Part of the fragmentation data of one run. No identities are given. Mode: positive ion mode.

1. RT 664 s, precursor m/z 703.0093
M/Z	Rel. Int.
158.9639	32
226.9515	83
294.8817	8
320.8624	11
348.8914	9
362.9259	36
401.9331	9
430.9149	100
431.9186	22
432.9191	9
498.9020	51
499.8959	10
566.8872	19
687.9492	9
699.4951	10
699.6021	17
700.5931	10
701.4094	14

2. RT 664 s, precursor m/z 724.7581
M/Z	Rel. Int.
162.9386	8
226.9507	14
236.1482	21
250.8923	9
252.8741	10
385.1719	7
430.9362	8
430.9981	11
452.5385	8
456.3517	8
472.3623	14
643.1129	8
685.4349	100
685.5767	8
686.4386	82
687.4404	12
721.4907	13
722.4891	8

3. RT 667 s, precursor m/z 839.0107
M/Z	Rel. Int.
158.9634	11
220.9593	10
226.9509	100
235.0882	9
291.2056	9
294.9410	13
362.9262	18
430.9135	50
498.9019	27
536.9847	10
564.7694	9
566.8882	49
567.9068	10
634.8745	32
702.8598	50
703.8712	9
703.8932	9
770.8451	22

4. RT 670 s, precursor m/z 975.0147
M/Z	Rel. Int.
51.9347	9
97.1040	13
104.1080	10
158.9624	10
226.9511	100
362.9226	21
430.9142	22
455.3096	10
498.9120	15
540.8363	10
566.8882	25
701.4068	10
702.8634	17
705.5889	10
838.8337	12
861.7172	9
899.2535	9
973.4402	11

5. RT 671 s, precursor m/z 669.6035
M/Z	Rel. Int.
158.9637	37
214.1504	27
226.9476	100
249.1517	27
255.1516	24
294.9370	37
362.9267	63
430.9117	88
439.3229	24
446.3794	29
604.8931	26
635.3986	24
640.3889	25
666.4439	38
666.7340	25
667.4761	24
667.9344	25
669.6130	32

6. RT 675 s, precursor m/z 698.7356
M/Z	Rel. Int.
158.9642	30
158.9852	11
226.9515	86
252.8750	10
294.9385	17
301.2253	12
312.2965	10
329.8649	11
362.9280	14
426.1492	11
430.9113	100
431.9133	11
475.3809	15
498.8937	13
524.8355	10
566.8861	25
669.4754	21
696.6259	15

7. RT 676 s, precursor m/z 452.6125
M/Z	Rel. Int.
102.1262	36
226.9494	74
228.2802	37
252.8822	34
256.2913	38
297.8611	37
320.8650	46
325.1373	40
338.2732	38
384.1043	35
385.1729	35
387.1442	64
410.8130	39
428.2428	44
449.3642	100
450.3988	43
450.5019	55
450.7461	37

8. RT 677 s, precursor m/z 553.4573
M/Z	Rel. Int.
226.9540	8
309.1201	5
309.2901	5
340.3654	6
352.8075	7
363.9340	5
365.1991	7
398.7829	5
441.2154	14
442.2176	5
497.2788	100
498.2801	51
499.2730	7
550.6266	18
551.0411	5
551.3481	13
551.4288	5
551.6285	15

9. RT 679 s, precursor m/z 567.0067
M/Z	Rel. Int.
90.9740	13
109.1043	10
158.9659	33
160.9697	10
226.9510	100
237.2345	9
254.2762	8
282.3163	18
294.9397	19
299.3012	8
362.3795	10
362.9272	73
363.9303	26
364.9217	9
427.1764	9
430.9127	58
521.5765	9
529.8201	10

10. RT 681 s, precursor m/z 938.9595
M/Z	Rel. Int.
226.9509	100
294.9358	11
349.2438	11
362.9265	23
420.7729	9
430.9141	17
498.8967	15
522.5955	12
541.0681	11
555.2671	11
566.8964	15
577.0538	10
591.2982	10
634.8806	30
834.7142	10
880.6104	11
935.5556	12
935.6741	10

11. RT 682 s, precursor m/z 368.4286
M/Z	Rel. Int.
282.3155	100
283.3186	29
308.3299	14
312.3291	7
326.3421	53
327.3436	14

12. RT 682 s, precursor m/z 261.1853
M/Z	Rel. Int.
90.9842	68
135.1176	51
178.9832	46
179.9828	44
188.9898	47
190.9845	46
217.0722	48
223.1234	58
248.1228	51
259.1091	100
259.2894	35
261.1829	35

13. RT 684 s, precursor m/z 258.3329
M/Z	Rel. Int.
63.9124	71
75.9063	62
130.9979	66
169.1064	84
190.9039	57
207.1764	53
219.8838	56
223.1383	57
230.8695	60
233.1517	57
241.1487	54
256.0743	59
256.2632	54
256.3018	100

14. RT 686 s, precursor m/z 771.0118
M/Z	Rel. Int.
158.9623	48
203.0356	11
216.9285	10
226.9512	100
228.9643	12
362.9247	22
363.9339	20
430.9170	33
431.9206	9
494.5680	9
498.8144	10
498.9033	47
566.8842	31
599.4882	11
634.8748	30
701.5726	9
767.4200	12
768.6248	10

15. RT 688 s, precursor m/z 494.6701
M/Z	Rel. Int.
123.1634	7
129.0936	5
156.1620	6
158.9624	15
226.9507	100
242.2824	9
243.2894	6
294.9383	10
304.2911	6
362.9262	25
430.9538	6
455.3154	6
456.8374	7
463.2646	6
469.9134	8
489.8272	6
492.1944	6
492.5519	12

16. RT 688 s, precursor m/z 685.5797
M/Z	Rel. Int.
219.0898	25
226.9480	40
276.9390	25
362.9272	24
363.9286	21
402.2973	29
416.3257	23
424.7720	21
437.1552	23
447.8952	21
454.2087	21
600.3678	25
620.8997	23
634.3985	27
655.4944	23
683.4313	100
683.5433	33
683.5988	25

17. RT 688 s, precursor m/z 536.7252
M/Z	Rel. Int.
176.0345	70
282.3124	58
284.3253	58
285.3260	59
310.3148	61
333.9630	59
362.9236	62
397.7884	70
404.9156	64
439.5047	67
453.7865	75
470.3405	59
471.8104	71
472.8986	64
520.5643	100
521.6740	96
534.3752	61
535.2127	59

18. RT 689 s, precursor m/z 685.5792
M/Z	Rel. Int.
158.9619	28
226.9524	40
263.1260	30
292.9588	23
343.1117	23
366.9153	29
422.7815	25
447.3862	24
485.9511	25
519.0100	22
524.1266	26
617.8645	25
619.4135	27
649.0208	22
682.5934	31
683.3570	30
683.4352	100
683.5312	31

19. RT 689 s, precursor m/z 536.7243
M/Z	Rel. Int.
184.8894	49
192.9485	45
214.2516	46
226.9504	42
256.2643	85
270.3117	100
284.3298	80
381.8009	48
417.8782	46
430.9173	42
472.9204	45
508.8071	44
519.5820	45
530.0698	42
533.8468	49
534.0192	45
534.5265	42
534.8447	55

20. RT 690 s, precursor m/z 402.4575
M/Z	Rel. Int.
91.0579	18
104.0589	21
105.0681	16
132.0867	31
148.8622	16
150.0915	100
151.0967	17
226.9520	14
257.2495	20
283.2657	19
296.9295	17
308.8131	16
318.9938	16
328.7981	17
335.9697	20
399.2900	15
400.3921	15

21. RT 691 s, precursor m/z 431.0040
M/Z	Rel. Int.
90.9745	10
133.1609	5
136.0743	6
139.9921	5
158.9644	18
219.0963	5
226.9517	100
227.9559	14
228.9605	5
246.2828	5
247.0735	5
252.8775	8
269.0662	5
361.2357	9
362.9191	5
428.2295	6
428.7561	6
429.2399	5

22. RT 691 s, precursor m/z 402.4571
M/Z	Rel. Int.
118.0615	30
119.0842	28
132.9841	21
133.0874	26
135.0780	25
146.1127	25
150.0914	100
265.9646	25
283.2816	36
336.0652	25
399.7801	22
400.3066	25

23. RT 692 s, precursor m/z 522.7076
M/Z	Rel. Int.
270.3153	100
520.5439	24
520.5786	39

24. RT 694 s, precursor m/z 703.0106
M/Z	Rel. Int.
147.1171	7
158.9636	19
226.9524	56
294.9336	13
362.9266	32
363.9308	6
430.9143	100
431.9150	13
432.9126	9
498.9040	17
566.8902	22
634.8597	10
698.9885	28
699.4858	19
699.9951	7
700.4920	7
700.6178	7
701.3898	13

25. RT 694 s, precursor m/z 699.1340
M/Z	Rel. Int.
158.9633	13
226.9524	100
362.9274	11
430.9124	52
433.3698	9
458.3852	16
498.8951	24
566.8856	29
567.8950	10
628.9233	9
629.8917	9
634.8714	15
669.4760	12
677.2104	9
696.5092	13
696.6180	28
697.4307	12
697.6113	16

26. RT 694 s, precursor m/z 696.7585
M/Z	Rel. Int.
184.8840	58
226.9512	100
261.1160	41
311.1429	41
311.2997	41
312.2986	43
313.1009	44
322.1753	40
420.8856	47
422.8881	40
430.9146	72
458.3874	71
460.3971	90
475.3873	39
498.9012	45
627.4123	40
693.4671	50
694.4750	41

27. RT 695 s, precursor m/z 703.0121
M/Z	Rel. Int.
158.9647	13
226.9508	62
294.9416	8
362.9277	26
430.9160	100
431.9143	11
432.9204	6
498.9004	19
498.9815	5
566.8875	20
634.8760	7
664.8920	5
698.9913	13
699.4907	13
699.9899	15
701.3913	7
701.4388	6
701.4553	6

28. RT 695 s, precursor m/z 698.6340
M/Z	Rel. Int.
116.1494	11
141.0557	11
158.9613	17
195.0966	11
223.1495	12
226.9505	100
299.3003	11
311.3256	11
353.1616	11
358.9661	11
362.9236	16
430.9186	32
498.8951	13
566.8887	25
678.0447	21
695.4968	15
695.5323	11
696.6120	35

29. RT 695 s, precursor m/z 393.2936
M/Z	Rel. Int.
149.0226	43
158.9670	100
180.9847	52
215.8274	42
226.9522	75
254.9857	40
256.9562	39
270.2159	42
321.2119	41
325.1609	49
362.1889	56
368.8307	39
370.8242	43
382.7545	43
390.2650	40
391.1636	56
391.2100	70
393.2934	54

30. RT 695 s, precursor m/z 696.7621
M/Z	Rel. Int.
95.0326	46
129.8454	46
158.9595	44
200.1284	56
218.9194	52
226.9505	100
236.1470	45
242.9806	55
243.9431	52
297.2522	44
310.0209	57
311.2934	92
341.2166	61
458.3861	73
460.3972	94
629.5975	47
664.4351	45
669.6309	45

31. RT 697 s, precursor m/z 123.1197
M/Z	Rel. Int.
93.0530	22
97.1293	28
103.9555	19
105.9513	20
106.0640	100
107.0727	60
108.0754	23
121.0865	27

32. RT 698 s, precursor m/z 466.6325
M/Z	Rel. Int.
158.9651	27
169.1709	28
226.9526	68
242.2856	35
265.9660	51
323.1912	25
337.8552	29
362.9189	47
379.0971	36
390.3680	29
399.1879	29
404.0686	27
448.2845	27
463.2916	27
463.7856	27
464.4724	24
464.5166	100
464.7449	24

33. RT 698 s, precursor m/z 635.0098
M/Z	Rel. Int.
158.9648	57
222.1791	8
224.7728	10
226.9504	100
227.0247	8
227.9483	8
263.1881	8
300.1586	8
326.3179	9
362.9284	55
363.9385	14
379.1010	8
430.9141	56
498.9023	26
564.9291	8
610.4797	10
632.6167	8
633.4233	24

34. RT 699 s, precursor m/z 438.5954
M/Z	Rel. Int.
158.9633	18
167.0014	17
217.0044	15
243.2851	15
260.0020	22
285.2664	16
301.1783	18
304.9067	17
312.3169	16
329.9401	17
371.1651	100
372.1625	26
377.8543	18
379.9962	17
384.3879	17
398.9612	16
435.2948	16
436.2377	20

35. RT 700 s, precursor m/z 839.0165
M/Z	Rel. Int.
68.0510	8
158.9637	15
226.9508	100
227.9538	10
313.8731	6
362.9264	11
419.3326	7
430.9138	8
498.8954	13
502.4730	7
566.8894	37
624.8445	7
634.8825	8
634.9820	7
698.4763	7
702.8638	23
739.7384	9
770.8699	8

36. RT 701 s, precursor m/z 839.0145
M/Z	Rel. Int.
158.9645	20
173.0777	6
226.9530	100
227.9566	10
242.9222	6
294.9393	8
362.9208	17
430.9122	47
431.9270	8
498.8983	34
566.8901	46
634.8779	13
702.8635	60
703.8679	7
704.8677	6
770.8583	22
771.8584	7
835.5823	8

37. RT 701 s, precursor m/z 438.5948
M/Z	Rel. Int.
226.9587	44
232.8963	48
245.1789	36
263.1300	57
269.2917	39
298.1385	38
333.8660	46
371.1613	100
372.1596	95
435.2784	38
436.3750	46
437.0112	40

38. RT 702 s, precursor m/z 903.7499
M/Z	Rel. Int.
158.9615	40
226.9506	100
270.9464	11
362.9243	48
430.9139	14
498.8992	14
521.2607	11
537.2604	24
538.2521	17
565.2404	11
566.8907	13
625.2744	11
634.8795	19
702.8671	17
838.8432	15
886.5435	13
899.9549	11
900.6015	16

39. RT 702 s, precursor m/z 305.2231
M/Z	Rel. Int.
97.9548	46
149.0569	63
156.8820	49
225.1070	44
234.9138	88
263.1300	70
267.1599	37
282.0360	46
303.1106	59
303.1405	100

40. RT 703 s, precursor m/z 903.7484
M/Z	Rel. Int.
226.9520	100
362.9239	28
430.9155	16
453.5236	11
498.9078	24
522.5920	15
523.6068	13
537.2419	10
565.2494	23
566.2420	11
566.2919	10
605.2894	10
634.8783	21
635.8791	12
651.4530	11
702.8589	20
770.8453	15
838.8365	16

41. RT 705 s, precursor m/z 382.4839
M/Z	Rel. Int.
147.9412	72
158.1584	100
177.0102	66
209.1680	70
226.9497	80
228.0777	69
243.9337	84
253.2918	67
259.1488	75
278.2156	66
280.3038	69
282.3195	84
296.3269	75
343.2373	81
376.3274	66
379.1908	69
380.2709	69
380.3602	81

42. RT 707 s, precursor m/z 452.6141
M/Z	Rel. Int.
160.9397	100
201.0439	61
214.2555	94
221.0586	73
228.2667	73
245.1250	73
252.1622	58
256.2977	66
259.0195	76
261.0238	58
273.8714	74
385.1840	55
419.2172	68
449.3493	73
451.0929	58

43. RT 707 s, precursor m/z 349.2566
M/Z	Rel. Int.
123.0772	62
158.9618	55
175.0301	49
176.9915	64
213.0300	54
308.2782	60
328.2857	77
347.1705	100
347.2495	47

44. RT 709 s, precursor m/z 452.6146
M/Z	Rel. Int.
134.0945	68
215.1205	64
227.2611	75
228.2719	77
242.2863	75
285.2792	68
300.2062	98
310.3433	68
371.1653	79
385.1744	100
385.2419	79
393.2104	80
400.0541	77
405.3246	70
406.1061	62
425.2607	62
450.3147	71

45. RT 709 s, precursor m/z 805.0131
M/Z	Rel. Int.
143.0644	11
158.9631	22
184.0706	10
209.1594	9
226.9514	100
227.9574	18
265.9774	10
288.1565	9
294.9423	17
362.9332	25
430.9176	23
498.9100	22
522.6056	20
566.8951	14
702.8588	11
736.6124	9
801.6909	10
802.7786	9

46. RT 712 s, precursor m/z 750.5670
M/Z	Rel. Int.
158.9679	6
226.9517	13
362.9273	9
519.5320	6
600.3927	6
694.3604	6
695.3480	6
703.6060	6
709.3818	100
710.3848	52
711.3785	55
712.3901	26
727.1061	6
746.8450	13
747.6263	8
747.8477	21
748.5930	11
748.8502	8

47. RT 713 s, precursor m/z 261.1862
M/Z	Rel. Int.
132.1317	58
132.9586	47
178.9905	38
179.9928	38
180.9812	34
188.9801	57
196.0147	36
227.1170	35
258.2779	33
259.0352	28
259.0748	40
259.1123	85
259.2146	29
259.2833	100

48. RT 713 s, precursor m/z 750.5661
M/Z	Rel. Int.
226.9474	7
227.9551	7
305.1701	4
460.3872	6
693.3455	12
694.3806	5
695.3472	5
707.2947	4
709.3806	100
710.3834	50
711.3812	61
712.3824	32
713.3850	8
746.8445	10
747.5229	8
747.6372	6
747.8465	18
748.8592	9

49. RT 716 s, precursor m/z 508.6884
M/Z	Rel. Int.
119.0882	43
145.0272	41
158.9593	39
226.9511	100
256.2929	41
270.3138	73
284.3320	80
285.3327	37
289.2313	36
306.8855	36
371.1680	36
396.2304	39
438.2876	41
439.1527	68
476.3058	36
504.3689	43
506.2609	36
506.5385	65

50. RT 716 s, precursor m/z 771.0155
M/Z	Rel. Int.
147.1129	12
158.9642	13
226.9513	100
227.9538	11
345.1580	9
362.9289	31
401.2166	8
417.0070	14
430.9112	36
473.0766	21
498.9025	32
522.5942	8
566.8886	37
568.8959	10
634.8772	33
702.8653	19
768.5197	9
768.6324	13

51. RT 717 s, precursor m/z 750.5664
M/Z	Rel. Int.
693.3493	4
709.3810	100
710.3816	46
711.3799	49
712.3800	20
747.8530	5

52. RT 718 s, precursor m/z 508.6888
M/Z	Rel. Int.
132.9837	34
184.2053	36
211.2099	34
223.1341	41
236.9084	37
237.9110	46
240.2677	45
256.2549	45
285.3325	38
295.2036	35
336.8195	36
435.2433	34
439.1583	67
466.5002	36
493.5506	39
495.4133	37
506.3947	40
506.5639	100

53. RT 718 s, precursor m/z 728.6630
M/Z	Rel. Int.
184.8918	9
226.9481	32
272.9044	11
324.9019	10
384.4059	13
392.0349	9
392.8864	10
511.3995	11
588.6663	9
657.3853	10
662.4250	11
685.4326	100
686.4379	39
687.4407	12
725.6946	11
726.4251	11
726.6208	12
726.9011	9

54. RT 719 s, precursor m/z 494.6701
M/Z	Rel. Int.
158.9670	17
169.8647	14
200.8748	12
218.8750	13
226.9505	100
232.1280	13
242.2819	15
271.2831	18
294.9351	27
352.8996	13
357.1485	14
362.9292	34
381.8049	12
425.1209	12
425.2231	13
492.5273	30
492.6600	18
492.9964	15

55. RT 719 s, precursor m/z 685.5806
M/Z	Rel. Int.
122.1080	41
158.9619	32
209.0413	31
222.1844	30
226.9536	59
227.9423	30
243.9419	60
294.9579	38
301.2205	34
301.7318	34
311.2902	54
311.3253	33
362.9296	43
480.9157	32
594.1731	32
683.4346	100
683.5773	49
685.5902	43

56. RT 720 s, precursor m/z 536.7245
M/Z	Rel. Int.
158.9569	49
158.9770	50
180.0569	50
249.1446	49
256.2627	52
265.9628	53
268.2919	49
271.3093	49
284.2550	51
285.3060	100
343.2113	49
362.9160	49
492.5467	53
495.3033	54
520.5661	54
533.3157	81
534.5614	53
534.8433	51

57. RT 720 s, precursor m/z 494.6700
M/Z	Rel. Int.
99.1060	14
158.9647	36
216.9308	14
226.9524	100
233.8046	16
250.2515	12
271.0310	13
294.9343	19
342.0035	12
362.9250	36
417.3134	13
436.4809	13
455.3126	20
470.9196	12
491.2954	12
492.2485	12
492.5161	39
492.5536	16

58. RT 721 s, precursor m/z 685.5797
M/Z	Rel. Int.
135.0108	63
158.9637	100
191.1398	47
226.9505	54
243.1792	46
272.1984	60
343.2198	51
362.9297	67
373.1767	47
432.3599	56
446.3923	52
556.7994	47
559.5211	49
617.4738	56
678.5576	51
682.6064	55
683.4299	78
683.6812	48

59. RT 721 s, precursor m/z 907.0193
M/Z	Rel. Int.
158.9666	24
226.9506	100
294.9372	11
362.9264	24
430.9117	16
466.5295	13
498.9050	16
503.2453	12
537.2463	16
565.2406	14
625.2700	17
627.2656	15
634.8778	35
702.8655	17
770.8502	32
886.5455	11
903.5571	22
904.5710	20

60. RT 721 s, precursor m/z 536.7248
M/Z	Rel. Int.
170.1945	67
255.9843	54
256.2646	82
264.1245	49
265.9639	75
266.1786	49
282.3177	42
284.2942	79
285.3499	56
318.7951	49
340.3534	60
362.9201	56
417.3256	57
512.6162	47
520.5491	100
520.5858	56
534.5527	88
534.5878	61

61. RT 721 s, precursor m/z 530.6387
M/Z	Rel. Int.
174.9409	18
226.9511	100
256.9658	20
260.9264	19
287.1239	13
294.9330	13
302.1538	15
323.2013	15
324.9134	20
362.9257	15
398.3606	21
430.9134	17
451.7997	15
463.0854	15
468.1129	16
497.3028	19
527.6315	18
528.3218	16

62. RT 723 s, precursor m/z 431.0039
M/Z	Rel. Int.
127.1439	5
144.1451	5
158.9637	18
198.9880	5
226.9531	100
227.9561	10
265.9590	5
265.9817	5
294.9353	7
311.3057	5
340.3474	4
371.1821	5
392.9874	5
428.3866	5
428.4566	4
428.7614	5
429.3225	9
429.3683	5

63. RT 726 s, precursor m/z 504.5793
M/Z	Rel. Int.
130.9023	52
184.8910	39
247.2805	50
256.2649	85
270.3216	59
285.3035	45
287.1654	50
320.8656	65
360.0840	39
367.1144	40
371.1658	100
437.1537	40
437.2585	54
439.1506	48
474.3256	40
475.2360	46
501.3415	53
502.5116	67

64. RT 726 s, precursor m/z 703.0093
M/Z	Rel. Int.
158.9641	20
226.9508	43
289.0969	6
294.9382	9
345.1603	12
362.9262	38
417.1969	6
430.9139	100
432.9144	5
466.5316	5
498.8996	18
566.8907	19
634.8867	8
682.5463	6
698.9869	10
699.5854	5
701.3867	12
701.4018	5

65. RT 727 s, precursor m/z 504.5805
M/Z	Rel. Int.
133.0670	50
171.0630	54
184.8944	48
199.8139	53
226.9571	69
228.2227	45
252.8717	47
270.3220	51
284.3119	42
337.8812	48
369.2065	43
371.1704	54
434.2832	43
437.2462	51
440.3790	49
462.5090	43
501.5259	47
502.4897	100

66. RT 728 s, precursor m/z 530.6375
M/Z	Rel. Int.
140.1433	10
158.9637	15
226.9514	100
228.9630	9
236.1419	10
247.2369	9
297.2432	9
312.0190	12
318.2390	10
362.9255	21
410.0148	9
430.9126	11
430.9481	9
433.0282	9
465.0034	9
483.4963	11
527.2911	10
528.5469	34

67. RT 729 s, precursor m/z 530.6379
M/Z	Rel. Int.
124.0888	10
158.9634	20
184.8903	7
206.2383	9
226.9516	100
294.9385	10
324.9686	9
362.9258	14
381.0879	9
422.1703	9
430.9132	16
482.5428	8
495.8506	14
497.3227	8
498.9045	12
524.8417	11
527.3166	9
528.5422	17

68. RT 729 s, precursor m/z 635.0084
M/Z	Rel. Int.
158.9639	44
163.1086	9
174.1399	10
226.9513	89
227.9548	21
282.2773	9
294.9379	24
311.2812	9
314.2829	10
362.9268	100
380.9481	10
429.9201	12
430.9117	47
495.5715	12
498.8932	18
498.9066	12
566.8967	12
633.4750	15

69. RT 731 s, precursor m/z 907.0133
M/Z	Rel. Int.
125.9062	13
174.9573	13
226.9497	100
227.9582	12
228.9568	15
362.9276	30
430.9164	15
498.9118	12
505.2654	13
566.2416	12
566.8832	12
625.2665	17
626.2692	16
634.8812	47
702.8669	27
770.8481	23
838.8448	16
903.5899	18

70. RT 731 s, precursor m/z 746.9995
M/Z	Rel. Int.
693.3467	5
709.3814	100
710.3854	33
711.3818	16

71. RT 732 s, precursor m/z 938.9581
M/Z	Rel. Int.
158.9656	23
226.9516	100
277.1739	13
362.9320	13
430.9077	13
498.8927	11
503.2360	11
522.5960	10
523.6033	12
566.8912	12
600.2927	9
693.2855	11
702.8578	10
770.8427	14
832.5312	12
935.5522	10
935.8475	10
936.5543	11

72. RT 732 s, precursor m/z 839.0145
M/Z	Rel. Int.
158.9649	32
173.0743	12
176.1251	7
203.0558	7
226.9516	100
294.9385	17
313.2710	7
362.9266	17
430.9144	23
431.9340	7
498.9047	20
566.8907	41
634.8901	9
635.8879	8
702.8619	14
703.5664	7
770.8538	10
836.6603	7

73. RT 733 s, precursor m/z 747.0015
M/Z	Rel. Int.
693.3467	7
709.3813	100
710.3834	32
711.3807	12

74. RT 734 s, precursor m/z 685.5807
M/Z	Rel. Int.
685.4373	100

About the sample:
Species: Cyanobacteria
Instrument: maXis
Preparation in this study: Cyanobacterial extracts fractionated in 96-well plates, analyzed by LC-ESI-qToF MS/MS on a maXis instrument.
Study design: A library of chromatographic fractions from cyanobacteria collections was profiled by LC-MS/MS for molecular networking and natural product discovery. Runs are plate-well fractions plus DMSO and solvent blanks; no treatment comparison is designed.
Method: LC-ESI-qToF MS/MS, maXis
Dataset: Cyanobacteria
